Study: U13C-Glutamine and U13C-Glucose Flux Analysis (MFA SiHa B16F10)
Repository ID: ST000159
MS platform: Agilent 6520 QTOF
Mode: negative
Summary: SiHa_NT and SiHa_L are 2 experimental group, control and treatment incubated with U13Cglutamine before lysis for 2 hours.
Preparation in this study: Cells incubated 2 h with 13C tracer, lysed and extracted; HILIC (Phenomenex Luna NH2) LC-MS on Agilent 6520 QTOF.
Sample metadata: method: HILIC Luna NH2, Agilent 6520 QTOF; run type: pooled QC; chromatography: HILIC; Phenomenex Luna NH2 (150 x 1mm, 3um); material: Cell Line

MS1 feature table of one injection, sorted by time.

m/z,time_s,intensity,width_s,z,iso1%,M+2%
264.009,1552,1.4e3,31,-,-,-
208.070,1552,1.3e3,10,-,-,-
794.736,1552,1.2e3,119,-,-,-
186.975,1553,4.1e3,436,-,-,-
698.753,1553,1.3e3,9,-,-,-
196.994,1554,1.4e3,69,-,-,-
715.762,1554,1.3e3,72,-,-,-
551.810,1555,2.5e3,13,-,-,-
434.837,1555,1.5e3,9,-,-,-
314.880,1556,3.0e3,36,-,-,-
561.819,1556,1.5e3,29,-,-,-
576.820,1556,1.2e3,53,-,-,-
296.886,1557,1.8e3,24,-,-,-
276.924,1557,1.5e3,17,-,-,-
882.747,1557,1.4e3,270,-,-,-
916.722,1557,1.2e3,111,-,-,-
595.794,1558,3.2e3,84,-,-,-
358.882,1558,1.4e3,23,-,-,-
270.882,1560,3.0e3,64,-,-,-
516.814,1560,2.2e3,6,-,-,-
673.776,1560,1.3e3,11,-,-,-
295.893,1561,2.2e3,7,-,-,-
193.056,1562,1.7e3,60,-,-,-
390.817,1562,1.6e3,23,-,-,-
614.784,1564,1.8e3,195,-,-,-
508.815,1564,1.5e3,10,-,-,-
654.752,1564,1.4e3,24,-,-,-
597.817,1565,1.8e3,27,-,-,-
736.767,1566,1.7e3,54,-,-,-
434.972,1567,1.7e3,81,-,-,-
674.789,1567,1.6e3,62,-,-,-
176.940,1567,1.5e3,41,-,-,-
210.916,1568,2.9e3,37,-,-,-
716.761,1568,2.4e3,211,-,-,-
516.806,1568,2.3e3,13,-,-,-
554.817,1569,3.2e3,121,-,-,-
408.828,1569,2.0e3,62,1,30,-
450.788,1569,1.4e3,13,-,-,-
553.818,1570,3.7e3,243,-,-,-
880.022,1573,4.3e3,4,-,-,-
1030.010,1573,3.8e3,3,-,-,-
996.011,1573,3.7e3,7,1,27,-
255.234,1573,1.7e3,6,-,-,-
283.262,1573,1.4e3,4,-,-,-
598.826,1573,1.4e3,7,-,-,-
332.882,1575,2.3e3,72,-,-,-
812.748,1575,1.7e3,205,-,-,-
264.010,1575,1.6e3,61,-,-,-
350.915,1575,1.3e3,46,-,-,-
348.858,1577,1.6e3,20,-,-,-
175.955,1577,1.4e3,13,-,-,-
590.766,1577,1.2e3,29,-,-,-
674.785,1578,1.5e3,15,-,-,-
648.810,1578,1.2e3,135,-,-,-
778.772,1579,1.5e3,44,-,-,-
313.897,1579,1.5e3,12,-,-,-
459.830,1581,1.9e3,64,-,-,-
198.954,1581,1.4e3,64,-,-,-
330.897,1581,1.3e3,53,-,-,-
699.793,1582,1.8e3,66,-,-,-
514.948,1582,1.3e3,203,1,52,-
358.877,1583,1.4e3,13,-,-,-
177.038,1583,1.3e3,37,-,-,-
340.899,1584,1.6e3,38,-,-,-
478.839,1585,2.4e3,90,-,-,-
630.791,1586,2.6e3,177,-,-,-
317.892,1586,2.3e3,127,-,-,-
674.788,1586,1.8e3,31,-,-,-
259.922,1587,3.9e3,79,-,-,-
593.778,1588,1.9e3,176,-,-,-
208.072,1588,1.7e3,153,-,-,-
275.107,1588,1.7e3,52,-,-,-
314.882,1589,3.0e3,43,-,-,-
260.921,1589,2.5e3,70,-,-,-
512.795,1589,1.8e3,41,1,36,-
734.770,1590,3.3e3,277,1,60,-
537.807,1590,2.8e3,263,-,-,-
516.810,1590,2.3e3,12,-,-,-
168.965,1590,1.8e3,47,-,-,-
698.757,1590,1.6e3,29,-,-,-
381.907,1590,1.5e3,25,-,-,-
276.928,1590,1.5e3,26,-,-,-
404.983,1590,1.2e3,61,-,-,-
372.958,1590,1.2e3,6,-,-,-
595.788,1591,3.3e3,44,-,-,-
175.958,1593,1.6e3,15,-,-,-
348.865,1593,1.4e3,13,-,-,-
865.739,1593,1.3e3,33,-,-,-
502.839,1594,2.4e3,26,1,39,-
632.789,1594,1.2e3,134,-,-,-
345.014,1595,2.0e3,27,-,-,-
340.896,1595,2.0e3,56,-,-,-
576.823,1595,1.2e3,18,-,-,-
276.881,1596,3.6e3,47,-,-,-
417.871,1596,1.4e3,58,-,-,-
555.815,1596,1.4e3,39,-,-,-
551.807,1597,2.5e3,49,-,-,-
313.902,1597,1.7e3,56,-,-,-
434.837,1597,1.3e3,8,-,-,-
516.807,1598,2.5e3,20,-,-,-
733.769,1598,1.6e3,107,-,-,-
611.790,1598,1.5e3,55,-,-,-
631.792,1598,1.4e3,147,-,-,-
334.855,1598,1.3e3,41,-,-,-
672.752,1599,2.2e3,166,-,-,-
708.775,1599,1.9e3,170,-,-,-
837.747,1599,1.4e3,55,-,-,-
613.786,1600,2.4e3,182,-,-,-
253.022,1601,3.1e3,17,-,-,-
735.771,1601,1.6e3,18,-,-,-
673.761,1602,1.3e3,18,-,-,-
450.790,1602,1.2e3,8,-,-,-
597.812,1603,1.6e3,7,-,-,-
275.882,1604,4.2e3,320,-,-,-
317.893,1604,2.1e3,13,-,-,-
690.763,1605,1.7e3,160,-,-,-
235.924,1605,1.5e3,95,-,-,-
276.883,1606,3.4e3,32,-,-,-
332.887,1606,1.7e3,22,-,-,-
612.786,1607,4.2e3,211,-,-,-
491.803,1607,3.9e3,147,-,-,-
508.812,1607,1.9e3,68,1,44,-
176.046,1608,3.2e3,70,-,-,-
256.961,1610,1.2e3,26,-,-,-
193.058,1611,1.8e3,6,-,-,-
176.939,1611,1.4e3,8,-,-,-
597.798,1611,1.4e3,15,-,-,-
402.195,1611,1.3e3,17,-,-,-
492.802,1612,3.5e3,169,-,-,-
654.749,1612,1.6e3,28,-,-,-
317.897,1612,1.5e3,24,-,-,-
355.858,1612,1.5e3,53,-,-,-
157.127,1612,1.2e3,12,-,-,-
628.746,1613,2.3e3,131,-,-,-
296.889,1613,1.7e3,41,-,-,-
379.909,1613,1.2e3,15,-,-,-
461.286,1614,1.5e3,12,-,-,-
671.353,1614,1.2e3,13,-,-,-
295.891,1615,3.6e3,216,-,-,-
208.936,1615,1.4e3,13,-,-,-
404.229,1616,1.3e3,18,-,-,-
268.159,1616,1.3e3,11,-,-,-
447.271,1617,1.6e3,16,-,-,-
659.361,1617,1.2e3,36,-,-,-
682.360,1617,1.2e3,26,-,-,-
256.964,1617,1.2e3,48,-,-,-
175.960,1618,1.6e3,43,-,-,-
304.173,1618,1.5e3,15,-,-,-
390.966,1619,2.3e3,208,-,-,-
1128.528,1619,1.2e3,8,-,-,-
408.828,1619,1.2e3,22,-,-,-
551.790,1620,1.6e3,22,-,-,-
406.250,1621,1.2e3,9,-,-,-
361.192,1622,1.4e3,26,-,-,-
737.368,1622,1.2e3,43,-,-,-
345.016,1623,2.3e3,37,-,-,-
621.346,1623,1.2e3,15,-,-,-
446.271,1623,1.2e3,29,-,-,-
418.250,1624,1.4e3,32,-,-,-
617.359,1624,1.3e3,30,-,-,-
596.793,1624,1.3e3,22,-,-,-
715.383,1624,1.2e3,33,-,-,-
192.072,1625,2.1e3,119,-,-,-
609.354,1625,1.3e3,51,-,-,-
623.364,1625,1.2e3,21,-,-,-
495.298,1625,1.2e3,18,-,-,-
350.092,1625,1.2e3,6,-,-,-
607.382,1626,2.4e3,57,-,-,-
491.300,1626,1.4e3,36,-,-,-
489.297,1626,1.4e3,13,-,-,-
417.266,1626,1.2e3,36,-,-,-
291.063,1627,4.1e3,16,-,-,-
427.004,1627,3.7e3,19,-,-,-
432.264,1627,2.7e3,106,-,-,-
475.302,1627,2.5e3,71,-,-,-
699.389,1627,2.3e3,36,1,55,65
486.969,1627,1.5e3,23,-,-,-
285.049,1628,3.1e3,130,-,-,-
330.996,1628,3.0e3,13,-,-,-
236.179,1628,2.2e3,21,-,-,-
304.169,1628,1.6e3,12,-,-,-
199.172,1628,1.4e3,21,-,-,-
657.353,1628,1.2e3,16,-,-,-
213.187,1628,1.2e3,17,-,-,-
408.992,1629,3.3e3,19,1,34,-
195.030,1629,2.2e3,13,-,-,-
643.363,1629,2.2e3,25,1,51,-
463.276,1629,1.5e3,75,-,-,-
350.026,1630,1.4e3,18,-,-,-
465.284,1630,1.3e3,25,-,-,-
473.291,1631,2.2e3,65,1,45,-
459.308,1631,2.1e3,65,-,-,-
433.290,1631,2.0e3,34,-,-,-
430.975,1631,1.4e3,13,-,-,-
489.292,1631,1.4e3,11,-,-,-
501.666,1632,1.7e3,19,-,-,-
318.149,1632,1.6e3,15,-,-,-
448.267,1632,1.6e3,72,-,-,-
452.998,1632,1.3e3,28,-,-,-
168.966,1633,1.7e3,45,-,-,-
494.293,1633,1.2e3,12,-,-,-
416.271,1634,3.5e3,71,-,-,-
449.289,1634,2.6e3,53,-,-,-
461.292,1634,2.4e3,38,-,-,-
380.975,1634,1.9e3,35,-,-,-
519.329,1634,1.8e3,49,-,-,-
494.964,1634,1.4e3,15,-,-,-
444.973,1634,1.3e3,27,-,-,-
476.298,1634,1.3e3,22,-,-,-
462.285,1634,1.2e3,22,-,-,-
430.969,1634,1.2e3,14,-,-,-
253.023,1635,4.0e3,114,-,-,-
196.997,1635,1.8e3,66,-,-,-
209.068,1635,1.2e3,6,-,-,-
325.034,1636,1.6e3,20,-,-,-
295.160,1637,1.9e3,10,-,-,-
465.276,1637,1.7e3,6,-,-,-
364.891,1637,1.4e3,37,-,-,-
267.149,1637,1.3e3,12,-,-,-
217.103,1637,1.3e3,61,-,-,-
193.060,1638,2.0e3,33,-,-,-
439.118,1638,1.7e3,14,-,-,-
476.300,1638,1.2e3,14,-,-,-
332.888,1638,1.2e3,7,-,-,-
514.676,1639,3.0e3,21,2,53,-
477.290,1639,1.3e3,45,-,-,-
192.906,1640,1.6e3,17,-,-,-
267.155,1640,1.4e3,10,-,-,-
174.060,1641,3.5e3,119,-,-,-
287.100,1641,3.1e3,14,-,-,-
266.154,1641,3.1e3,19,-,-,-
1001.920,1641,1.2e3,97,-,-,-
447.275,1642,2.2e3,75,-,-,-
235.113,1642,1.4e3,73,-,-,-
318.152,1642,1.4e3,64,-,-,-
494.961,1642,1.3e3,10,-,-,-
423.034,1642,1.2e3,11,-,-,-
346.122,1643,2.4e3,17,-,-,-
295.160,1643,1.6e3,8,-,-,-
254.908,1643,1.5e3,30,-,-,-
423.041,1643,1.3e3,7,-,-,-
374.856,1643,1.2e3,65,-,-,-
347.109,1643,1.2e3,7,-,-,-
325.185,1644,1.3e3,16,-,-,-
431.839,1645,2.1e3,10,-,-,-
330.996,1646,2.9e3,31,-,-,-
194.934,1646,2.9e3,7,-,-,-
643.363,1646,1.4e3,10,-,-,-
277.126,1646,1.2e3,26,-,-,-
297.155,1647,1.7e3,28,-,-,-
404.234,1647,1.5e3,77,-,-,-
281.251,1647,1.4e3,17,-,-,-
314.886,1649,1.2e3,7,-,-,-
345.016,1650,2.4e3,50,-,-,-
177.040,1651,2.1e3,32,-,-,-
313.990,1651,1.3e3,35,-,-,-
349.080,1651,1.2e3,23,-,-,-
175.957,1651,1.2e3,45,-,-,-
334.148,1652,1.4e3,55,-,-,-
433.291,1653,1.6e3,23,-,-,-
192.906,1654,1.8e3,32,-,-,-
361.191,1654,1.5e3,27,-,-,-
643.366,1654,1.3e3,30,-,-,-
418.248,1654,1.2e3,35,-,-,-
223.030,1654,1.2e3,26,-,-,-
311.113,1655,1.3e3,4,-,-,-
603.068,1659,2.2e3,32,-,-,-
461.285,1659,1.7e3,9,-,-,-
276.882,1661,1.5e3,15,-,-,-
361.118,1661,1.2e3,17,-,-,-
317.894,1662,1.3e3,15,-,-,-
707.038,1662,1.2e3,28,1,68,-
647.075,1663,1.9e3,27,-,-,-
501.837,1663,1.2e3,11,-,-,-
427.140,1663,1.2e3,31,-,-,-
275.108,1664,2.4e3,91,-,-,-
380.972,1664,1.3e3,12,-,-,-
288.912,1665,2.2e3,66,-,-,-
210.928,1666,3.0e3,7,-,-,-
569.098,1666,2.0e3,18,1,43,-
587.109,1666,1.2e3,24,-,-,-
408.160,1668,3.6e3,26,-,-,-
194.935,1668,2.7e3,8,-,-,-
601.241,1668,1.2e3,18,-,-,-
259.923,1669,2.5e3,66,-,-,-
261.129,1669,1.6e3,63,-,-,-
364.889,1670,1.3e3,23,-,-,-
449.284,1670,1.2e3,15,-,-,-
193.056,1671,2.5e3,54,-,-,-
461.291,1671,1.9e3,32,-,-,-
306.079,1672,3.8e3,94,-,-,-
361.191,1672,1.6e3,41,-,-,-
263.106,1672,1.2e3,12,-,-,-
399.865,1673,2.9e3,91,-,-,-
194.907,1675,4.1e3,31,-,-,-
390.966,1675,1.8e3,55,1,41,-
196.998,1675,1.7e3,8,-,-,-
596.806,1675,1.4e3,21,-,-,-
413.863,1676,3.2e3,7,-,-,-
334.147,1676,1.4e3,42,-,-,-
431.837,1676,1.3e3,39,-,-,-
448.263,1676,1.2e3,62,-,-,-
596.815,1677,1.5e3,22,-,-,-
247.045,1678,1.3e3,13,-,-,-
254.907,1678,1.2e3,38,-,-,-
415.876,1679,3.6e3,74,-,-,-
177.041,1679,2.1e3,23,-,-,-
233.044,1679,1.5e3,20,-,-,-
272.884,1679,1.5e3,59,-,-,-
286.914,1680,4.0e3,90,-,-,-
494.949,1680,1.7e3,59,-,-,-
514.948,1680,1.5e3,47,-,-,-
297.033,1680,1.2e3,7,-,-,-
297.030,1681,1.2e3,37,-,-,-
657.792,1681,1.2e3,53,-,-,-
436.971,1682,3.7e3,75,-,-,-
439.878,1682,3.2e3,70,-,-,-
517.853,1682,3.2e3,64,-,-,-
265.006,1682,1.9e3,75,-,-,-
205.161,1682,1.6e3,20,-,-,-
500.841,1683,4.1e3,64,-,-,-
579.818,1683,2.5e3,79,-,-,-
270.938,1683,1.7e3,65,-,-,-
146.030,1684,2.4e3,100,-,-,-
442.872,1684,2.3e3,66,-,-,-
379.910,1684,1.4e3,63,-,-,-
481.177,1685,1.7e3,28,-,-,-
357.999,1685,1.4e3,53,-,-,-
209.069,1685,1.3e3,58,-,-,-
350.917,1685,1.2e3,34,-,-,-
210.926,1686,2.9e3,24,-,-,-
380.907,1686,2.6e3,75,1,32,-
318.150,1686,1.5e3,33,-,-,-
788.544,1686,1.4e3,32,-,-,-
264.009,1687,2.9e3,74,-,-,-
285.050,1688,3.4e3,22,-,-,-
580.817,1688,1.9e3,75,-,-,-
499.846,1688,1.9e3,66,-,-,-
393.293,1688,1.6e3,17,-,-,-
400.864,1688,1.3e3,76,-,-,-
433.978,1688,1.2e3,60,-,-,-
478.841,1688,1.2e3,32,-,-,-
312.987,1689,3.1e3,26,-,-,-
192.905,1690,1.5e3,23,-,-,-
842.589,1690,1.5e3,51,1,66,-
176.929,1690,1.4e3,12,-,-,-
538.948,1690,1.2e3,34,-,-,-
520.850,1691,2.3e3,141,-,-,-
473.293,1691,1.4e3,11,-,-,-
515.154,1691,1.2e3,21,-,-,-
817.577,1691,1.2e3,43,-,-,-
191.022,1691,1.2e3,63,-,-,-
304.169,1691,1.2e3,23,-,-,-
196.998,1693,1.6e3,27,-,-,-
330.995,1694,2.3e3,35,-,-,-
473.288,1694,1.2e3,26,-,-,-
116.964,1695,1.8e3,96,-,-,-
261.127,1696,1.8e3,11,-,-,-
705.993,1696,1.6e3,37,-,-,-
380.976,1696,1.3e3,9,-,-,-
340.893,1696,1.3e3,22,-,-,-
999.922,1696,1.2e3,62,-,-,-
277.122,1696,1.2e3,53,-,-,-
956.974,1696,1.2e3,81,-,-,-
413.863,1697,2.6e3,14,-,-,-
168.968,1697,1.3e3,20,-,-,-
340.897,1697,1.2e3,65,-,-,-
353.858,1698,2.2e3,16,-,-,-
501.841,1698,1.8e3,56,-,-,-
248.974,1699,3.4e3,36,-,-,-
195.035,1699,3.1e3,72,-,-,-
447.266,1699,1.2e3,15,-,-,-
577.821,1700,2.4e3,78,-,-,-
441.874,1700,2.4e3,64,-,-,-
816.575,1700,2.0e3,60,-,-,-
585.343,1701,2.6e3,22,1,43,-
132.938,1701,1.4e3,89,-,-,-
210.926,1702,2.9e3,14,-,-,-
377.188,1702,1.2e3,18,-,-,-
806.989,1702,1.2e3,84,-,-,-
333.269,1703,2.3e3,21,-,-,-
356.000,1703,1.4e3,42,-,-,-
276.879,1703,1.3e3,16,-,-,-
235.181,1704,1.5e3,15,-,-,-
168.965,1704,1.5e3,39,-,-,-
660.202,1704,1.4e3,36,-,-,-
208.073,1705,2.8e3,101,-,-,-
157.124,1705,1.2e3,81,-,-,-
682.793,1705,1.2e3,63,-,-,-
233.048,1706,1.8e3,21,-,-,-
372.869,1706,1.8e3,9,-,-,-
209.072,1706,1.3e3,10,-,-,-
465.149,1707,1.6e3,5,-,-,-
286.103,1707,1.3e3,32,-,-,-
272.882,1707,1.3e3,18,-,-,-
489.295,1707,1.2e3,7,-,-,-
208.936,1709,4.3e3,70,1,16,-
996.011,1709,3.2e3,46,-,-,-
448.988,1709,1.8e3,44,-,-,-
553.198,1709,1.6e3,44,-,-,-
